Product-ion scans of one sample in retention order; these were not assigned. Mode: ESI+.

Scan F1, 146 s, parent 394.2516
129.102 326
148.044 272
159.092 250
223.130 282
237.118 456
265.118 999
300.101 304
349.186 337
351.162 261
384.148 282

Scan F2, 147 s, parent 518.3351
129.103 882
181.059 545
187.111 623
253.091 999
334.153 597
352.161 649
481.225 532
512.277 558
512.292 714
512.609 545

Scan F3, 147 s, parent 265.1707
105.072 414
111.044 540
117.069 468
128.063 423
187.111 999
193.087 783
211.113 495
229.121 450
247.131 423
249.111 504

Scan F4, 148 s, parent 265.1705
105.069 491
111.045 398
145.066 381
159.082 317
167.107 294
175.076 427
187.116 317
193.085 999
227.077 300
247.136 450

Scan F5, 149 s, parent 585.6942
106.050 638
129.103 819
189.088 860
217.083 791
252.138 652
253.093 819
283.158 749
337.110 999
365.138 999
480.215 680

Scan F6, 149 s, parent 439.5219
129.102 505
159.116 335
221.074 397
253.092 624
430.469 341
430.727 477
430.971 494
434.976 681
435.228 999
435.477 732

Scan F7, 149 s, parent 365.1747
121.042 671
139.040 468
147.039 406
162.062 453
193.053 422
233.175 437
243.097 828
305.146 593
349.142 999
363.151 500

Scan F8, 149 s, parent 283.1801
107.084 278
122.062 266
123.075 300
127.075 444
145.105 289
154.069 266
197.048 300
207.112 322
265.144 999
281.136 888

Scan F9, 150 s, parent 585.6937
129.103 485
187.107 529
189.000 456
239.123 529
268.158 544
296.161 441
325.129 573
337.103 999
365.147 456
472.263 456

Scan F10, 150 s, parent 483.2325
97.031 463
137.061 518
139.032 481
221.101 481
267.155 518
338.108 518
396.129 481
397.821 481
414.146 999
476.654 500

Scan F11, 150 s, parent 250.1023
107.051 545
122.045 424
151.081 363
155.095 394
193.064 999
201.002 409
206.086 409
209.062 409
214.152 394
235.097 439

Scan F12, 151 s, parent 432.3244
133.086 301
177.112 282
221.137 87
265.165 47
283.178 35
309.190 30
327.201 39
415.254 999
416.257 206
417.263 44

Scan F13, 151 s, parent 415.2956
131.071 80
133.086 999
175.092 75
177.112 887
178.115 119
221.137 442
265.162 125
327.199 177
371.225 198
413.184 76

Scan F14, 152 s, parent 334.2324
105.033 215
149.060 999
150.063 207
160.133 609
173.127 211
175.071 259
215.125 227
247.165 545
250.081 179
316.183 227

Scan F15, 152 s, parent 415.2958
101.073 106
120.083 177
133.085 999
134.092 165
170.998 114
177.111 543
178.115 181
221.138 161
265.162 122
283.180 114

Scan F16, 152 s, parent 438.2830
109.104 581
116.064 534
129.099 558
175.093 558
251.094 558
265.130 604
360.168 651
394.165 767
429.220 604
435.221 999

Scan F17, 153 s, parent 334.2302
105.033 296
109.025 85
110.075 88
144.077 91
149.059 999
150.062 368
160.129 225
179.112 88
221.139 85
316.207 107

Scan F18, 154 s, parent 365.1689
149.059 235
158.121 188
169.020 165
181.049 159
234.124 676
243.100 165
330.131 176
336.162 170
356.198 159
363.197 999

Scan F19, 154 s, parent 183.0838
95.049 294
97.028 94
97.967 66
123.044 999
124.049 90
125.022 78
140.047 377
155.071 632
156.074 69
162.058 60

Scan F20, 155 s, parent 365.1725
131.066 119
217.133 102
234.122 432
243.100 220
249.067 169
278.102 114
279.081 114
323.997 131
363.158 119
363.198 999

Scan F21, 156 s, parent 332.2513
105.033 195
149.060 999
173.128 363
201.122 156
251.112 111
256.160 89
259.099 87
280.195 77
295.133 82
298.195 121

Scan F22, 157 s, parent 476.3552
133.085 218
177.114 192
221.138 92
265.163 59
283.173 67
371.222 77
415.252 96
459.280 999
460.281 170
461.287 98

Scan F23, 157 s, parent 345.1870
105.033 459
106.035 126
163.074 999
164.079 235
165.084 83
211.076 109
213.159 81
293.178 75
311.090 113
313.104 79

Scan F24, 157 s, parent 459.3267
133.086 896
177.112 999
178.114 77
221.138 245
239.148 107
265.167 117
266.172 86
309.195 91
353.214 114
415.251 153

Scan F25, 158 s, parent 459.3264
131.070 112
133.087 999
177.113 502
178.115 119
221.138 316
265.165 121
309.188 103
327.201 87
371.225 143
415.254 186

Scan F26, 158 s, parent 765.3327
97.064 555
120.078 555
167.030 555
249.117 999
251.087 666
425.131 688
426.137 577
581.276 622
594.319 600
603.196 733

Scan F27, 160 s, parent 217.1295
111.044 344
129.057 91
155.070 794
156.076 63
159.082 80
173.081 999
174.085 200
189.091 106
199.096 178
201.093 86

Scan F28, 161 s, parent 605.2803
181.041 550
249.114 673
268.137 632
293.140 836
343.164 571
365.138 999
405.190 816
531.090 612
587.408 652
602.704 612

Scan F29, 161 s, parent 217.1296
101.060 25
111.044 199
113.057 28
129.055 59
155.071 421
156.074 73
173.082 999
174.086 57
189.089 24
199.098 107

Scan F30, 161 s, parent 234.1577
105.032 60
111.043 122
112.045 52
129.055 78
155.070 226
173.081 523
174.085 81
199.095 85
217.107 999
218.111 144

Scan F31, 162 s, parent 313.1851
105.033 300
120.081 568
149.059 999
150.060 88
152.062 75
167.106 98
235.049 95
264.102 70
279.145 75
311.145 108

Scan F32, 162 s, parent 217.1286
111.044 999
112.046 176
126.046 129
128.061 140
131.052 135
139.069 129
155.069 626
170.079 140
173.082 937
199.094 285

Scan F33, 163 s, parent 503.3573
131.070 95
133.086 999
134.088 189
177.112 657
221.138 293
265.165 124
327.193 74
353.213 101
415.255 110
459.284 73

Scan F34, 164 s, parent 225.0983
118.041 28
119.049 97
121.028 31
147.044 97
149.023 41
175.039 361
176.042 39
192.042 61
207.065 999
208.069 110

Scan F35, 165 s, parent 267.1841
91.056 134
136.086 151
149.025 223
173.094 207
194.159 156
207.066 273
225.077 139
249.105 246
265.104 781
265.140 999

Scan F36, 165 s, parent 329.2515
105.033 298
149.060 999
171.102 107
174.134 99
175.038 162
189.128 114
190.122 99
225.088 107
327.159 180
327.212 213

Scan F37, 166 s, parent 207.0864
117.032 57
119.049 343
147.044 409
149.096 85
161.099 84
175.040 999
176.040 143
179.070 77
192.042 179
193.044 68

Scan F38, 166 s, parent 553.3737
205.083 104
241.075 101
295.152 134
297.164 134
337.103 999
338.109 227
414.176 104
493.030 112
516.882 112
551.254 123

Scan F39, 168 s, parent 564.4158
133.086 152
177.112 159
221.138 96
265.162 55
309.189 49
353.217 70
503.307 56
547.333 999
548.338 267
549.338 96

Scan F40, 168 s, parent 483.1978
151.041 166
153.055 130
171.065 114
181.051 999
182.053 140
199.058 143
231.068 153
267.159 114
283.082 124
343.100 196

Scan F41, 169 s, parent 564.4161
133.086 167
177.112 245
221.137 144
265.163 65
309.190 53
337.106 51
397.243 51
503.309 55
547.333 999
548.337 268

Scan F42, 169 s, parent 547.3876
118.089 158
133.086 999
177.112 917
221.137 538
265.161 384
266.168 187
309.192 269
327.199 182
337.106 298
364.163 365

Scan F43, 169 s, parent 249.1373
115.056 999
128.062 470
129.070 505
144.055 505
187.076 677
189.089 896
190.097 631
204.077 597
221.119 666
233.079 551

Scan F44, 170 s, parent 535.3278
109.064 154
135.119 161
161.062 150
181.051 311
193.158 204
209.151 204
211.167 999
212.173 208
337.100 136
533.141 244

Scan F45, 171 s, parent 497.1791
108.020 40
143.118 33
153.054 57
181.050 999
182.053 98
199.060 142
325.091 205
337.106 70
343.102 146
495.186 38

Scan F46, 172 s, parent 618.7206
110.072 380
129.104 999
159.110 354
169.095 416
186.123 407
199.074 513
217.079 460
285.190 407
307.152 637
413.254 345

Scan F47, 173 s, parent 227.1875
109.101 433
111.083 200
123.079 322
127.112 427
149.133 278
151.112 637
167.146 271
169.123 254
191.142 268
209.154 999

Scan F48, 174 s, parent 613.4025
102.057 299
143.117 288
266.187 278
326.151 309
361.170 288
556.894 299
563.798 288
603.822 288
610.382 999
611.279 340

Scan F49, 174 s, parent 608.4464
177.112 161
265.168 158
266.133 99
267.155 245
295.160 113
397.239 127
573.362 87
591.359 999
592.360 460
593.363 130

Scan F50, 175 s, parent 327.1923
104.059 198
107.071 219
133.066 426
137.059 516
163.076 411
163.132 999
164.075 153
295.134 234
301.136 168
325.198 153

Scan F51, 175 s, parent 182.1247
107.070 143
108.071 23
131.038 33
145.015 20
154.076 30
163.133 999
164.136 68
167.061 31
175.064 23
180.073 51

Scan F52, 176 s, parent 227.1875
109.102 400
123.080 409
125.096 351
127.112 425
133.100 234
149.131 187
151.111 558
191.142 346
209.154 999
210.157 201

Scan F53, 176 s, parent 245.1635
97.102 168
125.096 999
143.105 116
153.092 282
171.101 837
172.105 168
189.112 721
190.115 147
227.128 717
228.131 124

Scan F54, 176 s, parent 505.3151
109.101 137
119.084 67
135.117 140
151.146 71
175.150 86
193.157 290
211.169 999
212.174 254
267.162 54
373.224 140

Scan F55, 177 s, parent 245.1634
109.100 181
125.096 962
153.090 225
171.101 999
189.111 689
190.117 225
209.117 162
219.089 155
227.127 486
228.131 210

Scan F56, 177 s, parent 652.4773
133.086 153
177.114 117
221.138 98
265.167 77
337.104 221
338.105 82
353.215 71
635.384 999
636.388 239
637.394 107

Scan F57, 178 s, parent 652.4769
133.086 246
177.111 374
221.139 87
265.162 80
309.189 90
337.105 565
338.109 164
353.217 82
635.385 999
636.388 309

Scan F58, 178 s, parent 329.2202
105.032 159
133.086 132
149.060 432
199.079 179
211.073 388
237.090 243
241.085 219
295.191 236
311.128 999
312.130 270

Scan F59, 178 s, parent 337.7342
188.105 346
189.039 546
219.106 373
222.117 360
318.199 999
318.697 373
327.219 373
329.186 946
329.691 599
335.146 426

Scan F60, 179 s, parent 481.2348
122.036 184
137.060 999
165.066 170
181.069 151
194.071 243
221.061 192
237.089 166
285.114 181
297.111 358
421.165 394

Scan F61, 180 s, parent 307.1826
105.073 568
105.888 590
141.022 568
177.109 568
202.073 977
211.079 750
237.098 568
295.846 658
299.124 568
305.135 999

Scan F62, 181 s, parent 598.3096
167.071 123
173.061 180
190.061 129
205.086 306
217.085 176
219.100 107
235.097 359
265.107 999
330.106 134
401.158 588

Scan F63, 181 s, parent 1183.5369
205.087 64
331.108 52
419.167 49
440.144 88
441.157 59
598.257 44
603.206 999
604.208 330
605.207 131
606.220 51

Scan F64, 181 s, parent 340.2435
124.081 343
133.087 996
146.095 387
155.100 404
163.077 999
177.113 633
199.126 630
221.138 545
243.151 425
338.108 440

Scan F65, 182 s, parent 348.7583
133.086 379
155.099 225
166.087 250
185.115 267
188.100 227
199.125 215
221.136 360
243.153 211
340.211 999
340.713 484

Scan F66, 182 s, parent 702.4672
105.032 602
125.059 479
129.102 575
157.070 438
163.071 671
243.123 452
365.134 999
513.206 520
581.277 465
699.449 465

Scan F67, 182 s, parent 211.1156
107.085 560
109.065 424
123.114 469
125.096 590
133.102 636
137.097 999
149.060 969
173.097 394
175.150 651
177.051 696

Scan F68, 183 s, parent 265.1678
115.053 263
116.060 168
130.041 209
145.063 329
173.059 323
190.062 317
191.104 209
205.085 509
209.117 999
249.148 419

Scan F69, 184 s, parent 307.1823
97.029 378
137.065 575
154.079 409
172.076 424
175.112 348
215.125 363
223.118 363
247.077 363
289.137 530
305.137 999

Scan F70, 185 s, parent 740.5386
133.086 237
177.112 155
221.138 185
265.162 143
395.200 68
429.149 74
498.707 74
723.438 999
724.441 238
725.440 74

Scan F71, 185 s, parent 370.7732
133.085 304
177.113 229
199.127 237
209.151 144
211.168 197
221.137 203
243.153 224
265.166 115
362.223 999
362.725 297

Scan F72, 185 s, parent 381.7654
133.085 164
177.112 139
232.131 141
362.224 500
362.724 116
370.735 391
371.237 190
373.213 999
373.714 294
374.217 111

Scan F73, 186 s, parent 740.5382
177.111 134
178.111 179
365.148 138
367.201 138
499.213 146
569.349 138
570.137 122
635.388 167
723.436 999
724.444 345

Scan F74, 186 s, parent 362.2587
105.034 128
133.085 210
155.100 98
163.075 999
164.078 188
177.111 226
221.138 214
243.151 177
326.230 108
340.217 114

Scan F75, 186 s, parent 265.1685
155.102 545
203.143 945
209.118 999
223.127 527
229.141 744
231.136 527
246.137 509
249.146 926
263.092 618
263.125 817

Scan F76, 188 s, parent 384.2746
124.083 155
133.085 747
146.092 149
155.102 605
164.104 149
177.112 605
199.126 401
221.139 999
243.151 401
265.163 294

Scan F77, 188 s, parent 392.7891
102.067 252
133.086 485
177.112 346
188.103 205
210.114 225
221.136 215
243.150 391
384.235 999
384.737 344
385.239 225

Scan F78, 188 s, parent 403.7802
133.088 107
232.128 99
276.154 94
384.235 204
384.736 218
392.750 218
393.247 194
395.227 999
395.728 389
396.231 142

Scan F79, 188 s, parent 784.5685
123.079 176
131.073 165
133.086 261
265.161 267
343.138 170
509.150 153
555.768 165
709.901 165
767.468 999
768.467 471

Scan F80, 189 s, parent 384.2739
124.081 198
133.085 811
134.092 142
155.099 465
177.111 719
186.116 142
199.125 498
221.139 999
243.152 514
265.163 287

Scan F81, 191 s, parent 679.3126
217.083 42
287.170 42
335.143 65
335.182 78
337.105 350
338.106 134
351.180 47
363.140 49
365.137 999
366.141 167

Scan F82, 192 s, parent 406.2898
133.084 737
155.097 396
177.113 861
199.126 692
221.138 999
233.079 430
243.152 203
265.165 722
287.180 218
340.205 257

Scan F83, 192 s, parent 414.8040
133.084 66
177.113 64
221.139 41
233.079 999
234.081 119
243.149 52
284.158 63
406.246 124
407.245 39
407.751 40

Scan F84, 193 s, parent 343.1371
105.034 778
106.040 159
149.059 73
155.068 79
163.076 999
164.079 176
181.051 229
265.017 88
269.013 75
283.025 152

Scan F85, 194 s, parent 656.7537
129.100 762
189.087 657
199.070 815
233.075 946
351.184 657
383.208 841
481.735 736
490.741 933
512.314 999
652.822 973

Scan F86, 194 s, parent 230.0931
105.033 267
106.039 55
149.059 999
150.064 199
151.062 67
179.003 57
199.905 49
211.097 573
212.100 169
225.067 49

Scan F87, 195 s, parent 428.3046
133.087 509
177.112 999
199.125 430
221.138 828
233.077 245
243.154 328
265.162 176
287.180 278
397.253 185
406.247 250

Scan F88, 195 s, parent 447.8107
428.265 191
436.774 673
437.278 329
437.781 295
439.251 999
439.754 480
440.254 261
445.286 372
445.786 243
446.290 230

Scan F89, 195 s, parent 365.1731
106.038 381
153.096 444
163.069 396
185.114 777
191.110 571
243.095 999
256.242 381
265.128 381
335.684 412
363.179 808

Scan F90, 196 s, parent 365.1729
161.137 490
195.099 999
203.145 452
243.091 641
251.134 490
271.065 509
327.245 679
354.242 490
354.729 471
363.198 754

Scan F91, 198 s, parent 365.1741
251.127 999
251.194 342
252.131 342
252.202 342
309.170 759
326.229 546
328.242 305
349.175 333
363.178 694
363.222 352

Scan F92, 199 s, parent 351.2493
129.098 324
171.995 351
189.911 338
194.087 324
235.033 365
293.139 338
293.187 405
333.202 810
349.165 999
349.203 770

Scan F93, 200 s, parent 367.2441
167.075 53
243.097 42
251.126 92
253.147 34
277.092 33
293.130 40
309.167 118
310.177 43
365.136 999
365.192 130

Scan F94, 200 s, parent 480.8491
133.086 991
177.112 823
210.117 408
221.137 851
254.145 408
274.184 450
295.692 415
472.283 999
472.786 787
479.262 556

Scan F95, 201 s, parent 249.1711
107.078 619
112.920 642
113.966 571
119.022 642
178.073 595
191.071 999
205.105 619
210.036 595
232.078 666
235.110 642

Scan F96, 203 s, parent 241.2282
105.031 999
123.116 425
140.144 487
159.102 462
191.062 412
207.139 537
209.152 700
238.054 387
239.092 500
239.123 387

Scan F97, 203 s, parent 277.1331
97.105 965
155.111 896
159.012 930
161.135 861
187.154 999
191.110 930
191.140 861
215.014 896
215.144 896
270.120 965

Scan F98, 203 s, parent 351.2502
155.036 477
220.099 492
235.098 999
251.083 507
271.118 645
289.135 538
293.134 507
307.139 477
349.156 538
349.198 661

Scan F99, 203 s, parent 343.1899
105.034 362
106.035 57
121.098 41
135.119 44
163.076 999
164.079 110
167.066 51
226.152 41
235.128 45
242.214 41

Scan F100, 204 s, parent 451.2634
111.044 151
155.069 161
173.082 370
217.107 999
218.113 122
261.134 214
345.152 102
433.207 480
434.207 183
451.265 96

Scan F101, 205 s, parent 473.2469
228.192 490
230.115 490
233.076 471
291.054 490
373.150 999
375.159 546
380.109 528
424.243 471
442.172 471
469.364 546

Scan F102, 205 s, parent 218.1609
101.061 91
111.044 91
116.041 61
129.054 335
141.019 58
148.070 102
179.000 82
183.101 115
201.112 999
202.116 61

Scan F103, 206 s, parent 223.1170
94.063 481
105.035 962
109.066 703
141.956 481
158.106 481
176.055 518
184.080 481
192.104 537
193.047 500
207.139 999

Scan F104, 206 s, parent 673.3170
153.055 71
181.049 999
182.051 115
199.062 74
313.093 70
331.152 169
332.161 63
343.104 235
343.149 103
344.104 72

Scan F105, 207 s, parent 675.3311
151.039 999
152.044 149
169.048 145
181.051 187
313.092 958
314.096 200
327.161 136
337.105 368
365.137 423
366.141 125

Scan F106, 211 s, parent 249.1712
109.095 545
135.086 568
137.055 681
143.079 522
152.077 681
189.087 522
230.067 545
232.074 545
247.090 999
247.127 953

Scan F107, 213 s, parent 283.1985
107.049 999
108.052 155
111.043 46
121.064 86
133.064 63
139.110 45
147.079 138
148.083 48
175.112 55
189.126 268

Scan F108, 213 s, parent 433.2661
107.049 527
131.049 235
147.081 189
173.062 153
187.114 278
307.169 999
308.173 431
349.182 419
361.178 304
379.191 165

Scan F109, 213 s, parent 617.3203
107.048 273
133.050 242
176.031 219
187.110 226
190.073 242
319.073 219
337.100 375
445.162 257
614.752 999
615.744 304

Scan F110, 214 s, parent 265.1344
128.062 133
145.063 340
173.059 999
190.063 442
203.072 149
205.087 927
206.089 291
217.089 305
223.096 147
265.137 193

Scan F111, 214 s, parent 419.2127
115.054 331
145.065 453
173.062 379
190.064 327
205.086 999
206.089 354
217.087 551
235.096 432
265.106 551
383.149 325

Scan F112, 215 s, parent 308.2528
122.059 960
135.077 368
136.076 999
137.081 710
163.112 762
189.085 394
192.137 447
273.149 762
275.206 473
291.152 368

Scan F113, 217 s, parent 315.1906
97.068 59
105.033 314
105.070 91
107.049 282
128.987 61
133.066 156
149.060 999
150.059 270
212.109 76
277.119 78

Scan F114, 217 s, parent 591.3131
249.108 323
312.119 97
318.875 108
363.176 101
365.137 999
365.194 121
366.141 385
366.204 153
504.321 104
577.963 111

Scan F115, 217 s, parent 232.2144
105.033 212
106.086 999
146.108 102
160.084 106
171.099 106
171.139 466
175.154 129
176.060 106
180.050 125
214.180 200

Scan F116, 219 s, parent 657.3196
109.062 92
133.064 92
157.069 184
181.049 999
182.054 90
183.065 87
297.149 87
321.146 92
343.102 357
655.333 90

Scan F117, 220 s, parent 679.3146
105.069 42
161.097 42
247.130 43
337.106 478
338.107 159
365.135 999
366.140 238
367.138 92
378.058 39
539.295 51

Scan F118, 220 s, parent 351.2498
91.060 262
109.033 252
124.003 213
185.119 213
209.088 252
285.138 252
294.118 252
331.241 262
349.166 446
349.196 999

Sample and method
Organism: Homo sapiens
Instrument: maXis
Preparation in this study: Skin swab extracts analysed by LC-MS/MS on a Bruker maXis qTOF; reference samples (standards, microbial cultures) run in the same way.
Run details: material: skin swab
Project: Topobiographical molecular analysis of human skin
